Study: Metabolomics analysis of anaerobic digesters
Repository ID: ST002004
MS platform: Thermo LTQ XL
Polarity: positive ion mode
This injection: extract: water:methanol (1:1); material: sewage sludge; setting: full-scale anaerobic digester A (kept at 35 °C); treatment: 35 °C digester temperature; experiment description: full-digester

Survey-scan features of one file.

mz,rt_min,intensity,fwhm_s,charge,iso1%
81.988,12.15,3.3e4,8,-,-
278.921,12.15,3.1e4,10,-,-
308.111,12.15,2.3e4,36,-,-
286.098,12.15,2.3e4,13,-,-
320.094,12.15,2.3e4,19,-,-
611.172,12.15,2.2e4,35,-,-
471.353,12.15,1.8e4,9,-,-
327.069,12.15,1.5e4,23,-,-
207.158,12.15,1.4e4,13,-,-
391.284,12.15,1.3e4,21,-,-
286.044,12.15,1.3e4,17,-,-
671.180,12.15,1.3e4,6,-,-
489.637,12.15,1.2e4,10,-,-
328.064,12.15,1.2e4,6,-,-
386.073,12.17,3.8e4,53,-,-
270.095,12.17,8.7e3,6,-,-
74.096,12.18,3.2e5,11,1,5
459.136,12.18,2.8e4,46,-,-
360.924,12.18,1.3e4,7,-,-
82.945,12.18,1.2e4,9,-,-
286.128,12.20,3.0e4,36,-,-
114.091,12.20,1.7e4,33,-,-
601.187,12.21,3.9e4,6,-,-
366.054,12.23,3.8e4,56,-,-
286.125,12.23,3.0e4,20,-,-
289.113,12.23,2.6e4,16,-,-
214.083,12.23,1.7e4,49,-,-
324.058,12.23,1.4e4,14,-,-
151.096,12.23,1.3e4,7,-,-
165.109,12.24,8.0e4,12,-,-
308.102,12.24,7.0e4,37,-,-
308.107,12.24,2.2e4,4,-,-
121.969,12.24,1.3e4,10,-,-
162.950,12.24,9.2e3,7,-,-
286.107,12.25,6.1e4,14,-,-
308.113,12.25,1.8e4,7,-,-
81.987,12.27,3.7e4,10,-,-
269.100,12.27,1.6e4,20,-,-
128.953,12.27,1.2e4,6,-,-
141.113,12.27,9.2e3,19,-,-
288.117,12.28,4.5e4,31,-,-
266.157,12.28,1.5e4,28,-,-
345.170,12.30,3.4e4,34,-,-
270.094,12.30,1.3e4,14,-,-
142.938,12.30,1.1e4,15,-,-
164.106,12.31,3.4e4,8,-,-
222.152,12.31,1.6e4,46,-,-
201.026,12.31,1.6e4,18,-,-
60.044,12.31,8.9e3,6,-,-
593.702,12.33,3.5e4,46,-,-
452.635,12.33,1.1e4,9,-,-
246.206,12.33,1.1e4,11,-,-
150.094,12.33,1.1e4,8,-,-
346.162,12.34,2.4e4,18,-,-
99.091,12.34,1.9e4,6,-,-
629.273,12.34,1.1e4,7,-,-
697.521,12.36,2.7e4,12,-,-
96.922,12.36,2.2e4,10,-,-
199.180,12.36,1.5e4,20,-,-
118.086,12.36,1.4e4,21,-,-
360.924,12.36,1.1e4,6,-,-
165.109,12.37,9.8e4,8,-,-
451.646,12.37,4.8e4,9,2,55
601.689,12.37,2.0e4,49,-,-
146.093,12.37,1.6e4,4,-,-
82.026,12.39,2.9e4,18,-,-
286.098,12.39,1.9e4,14,-,-
215.125,12.42,9.4e3,5,-,-
286.120,12.43,6.7e4,29,-,-
288.117,12.43,4.4e4,17,-,-
594.700,12.43,1.5e4,10,-,-
82.945,12.43,1.4e4,15,-,-
101.070,12.43,1.3e4,32,-,-
166.113,12.43,8.3e3,4,-,-
286.128,12.45,2.2e4,34,-,-
80.948,12.46,2.5e4,7,-,-
308.082,12.46,1.5e4,5,-,-
611.171,12.46,1.4e4,27,-,-
391.284,12.46,1.3e4,11,-,-
196.917,12.46,1.2e4,15,-,-
164.106,12.47,4.5e4,5,-,-
602.187,12.47,2.5e4,7,-,-
99.091,12.47,1.6e4,11,-,-
77.070,12.49,1.2e4,15,-,-
326.066,12.50,8.6e4,22,-,-
81.987,12.50,3.7e4,9,-,-
419.276,12.50,2.0e4,34,-,-
368.050,12.50,9.5e3,6,-,-
459.634,12.52,2.8e4,21,-,-
308.078,12.52,1.8e4,5,-,-
80.993,12.52,1.3e4,5,-,-
596.200,12.52,1.3e4,19,-,-
194.728,12.52,1.0e4,22,-,-
165.109,12.53,1.7e5,13,-,-
458.636,12.53,5.3e4,31,-,-
382.028,12.53,2.1e4,7,-,-
288.121,12.53,1.2e4,5,-,-
344.166,12.55,3.7e5,50,-,-
286.091,12.55,1.7e4,11,-,-
193.142,12.55,1.1e4,21,-,-
268.103,12.56,5.3e4,67,-,-
286.102,12.56,3.0e4,19,-,-
311.095,12.56,2.5e4,25,-,-
80.947,12.58,2.0e4,24,-,-
297.965,12.58,1.4e4,31,-,-
64.001,12.58,9.5e3,27,-,-
402.047,12.59,1.8e4,59,-,-
164.171,12.59,1.0e4,25,-,-
286.107,12.61,7.5e4,26,-,-
595.127,12.61,1.7e4,6,-,-
168.122,12.61,1.2e4,21,-,-
286.125,12.62,2.1e4,9,-,-
308.080,12.62,1.3e4,7,-,-
489.637,12.62,1.1e4,8,-,-
449.216,12.64,6.8e4,65,-,-
594.205,12.64,6.3e4,8,-,-
473.340,12.64,1.4e4,16,-,-
146.094,12.64,1.1e4,12,-,-
212.086,12.65,4.9e4,79,-,-
268.098,12.65,3.3e4,10,-,-
99.091,12.65,2.2e4,19,-,-
571.219,12.65,1.1e4,12,-,-
105.995,12.65,1.0e4,6,-,-
305.157,12.65,9.1e3,8,-,-
326.067,12.67,9.0e4,31,-,-
164.106,12.67,3.9e4,11,-,-
81.987,12.67,3.4e4,16,-,-
105.995,12.67,1.7e4,11,-,-
308.103,12.70,2.9e4,11,-,-
96.921,12.70,2.6e4,15,-,-
64.017,12.70,1.9e4,16,-,-
286.254,12.70,1.4e4,68,-,-
602.188,12.70,1.2e4,11,-,-
594.876,12.70,1.0e4,12,-,-
193.145,12.71,9.5e3,5,-,-
286.122,12.72,4.1e4,17,-,-
146.093,12.74,1.7e4,10,-,-
77.071,12.74,1.5e4,23,-,-
463.302,12.77,1.1e4,17,-,-
183.047,12.77,1.1e4,7,-,-
194.727,12.77,9.8e3,62,-,-
211.505,12.77,8.6e3,6,-,-
164.106,12.80,8.2e4,9,-,-
286.099,12.81,2.6e4,29,-,-
553.207,12.81,1.2e4,4,-,-
165.109,12.83,2.3e5,14,-,-
364.091,12.83,6.4e4,91,-,-
289.113,12.83,2.7e4,29,-,-
79.990,12.83,1.1e4,5,-,-
243.287,12.83,9.5e3,6,-,-
170.128,12.84,2.3e4,55,-,-
124.087,12.84,2.1e4,7,-,-
214.083,12.84,1.8e4,55,-,-
286.044,12.84,1.2e4,18,-,-
286.091,12.84,1.1e4,17,-,-
146.099,12.84,9.6e3,25,-,-
451.213,12.84,8.9e3,13,-,-
82.026,12.86,2.3e4,11,-,-
114.091,12.86,1.7e4,14,-,-
286.135,12.86,1.1e4,12,-,-
308.089,12.87,2.3e4,5,-,-
199.180,12.87,1.2e4,21,-,-
168.122,12.87,1.0e4,9,-,-
288.121,12.90,1.3e4,7,-,-
617.392,12.90,1.0e4,7,-,-
391.284,12.92,1.4e4,5,-,-
286.183,12.92,1.0e4,12,-,-
163.132,12.92,8.7e3,7,-,-
96.921,12.93,2.2e4,12,-,-
450.219,12.93,1.3e4,20,-,-
308.090,12.95,4.1e4,6,-,-
286.100,12.95,2.3e4,25,-,-
288.110,12.96,3.0e5,103,-,-
286.127,12.96,2.6e4,30,-,-
386.073,12.96,2.5e4,12,-,-
286.130,12.98,1.7e4,17,-,-
146.093,12.98,1.6e4,4,-,-
130.162,12.98,1.2e4,10,-,-
178.125,12.99,7.0e4,55,-,-
112.895,12.99,1.2e4,27,-,-
118.086,12.99,1.2e4,7,-,-
204.015,12.99,1.1e4,12,-,-
459.634,12.99,1.0e4,10,-,-
61.047,12.99,9.6e3,20,-,-
269.096,12.99,9.1e3,12,-,-
463.302,12.99,8.8e3,10,-,-
451.648,13.01,1.8e4,10,-,-
451.150,13.01,1.6e4,18,-,-
255.939,13.01,8.5e3,24,-,-
114.091,13.02,2.5e4,19,-,-
222.152,13.02,2.3e4,17,-,-
80.947,13.02,1.8e4,28,-,-
164.097,13.02,1.7e4,31,-,-
164.079,13.02,1.7e4,27,-,-
96.921,13.04,2.6e4,17,-,-
270.094,13.05,1.3e4,9,-,-
59.059,13.06,2.1e4,10,-,-
324.079,13.06,1.2e4,6,-,-
100.112,13.06,1.2e4,22,-,-
60.043,13.06,1.1e4,8,-,-
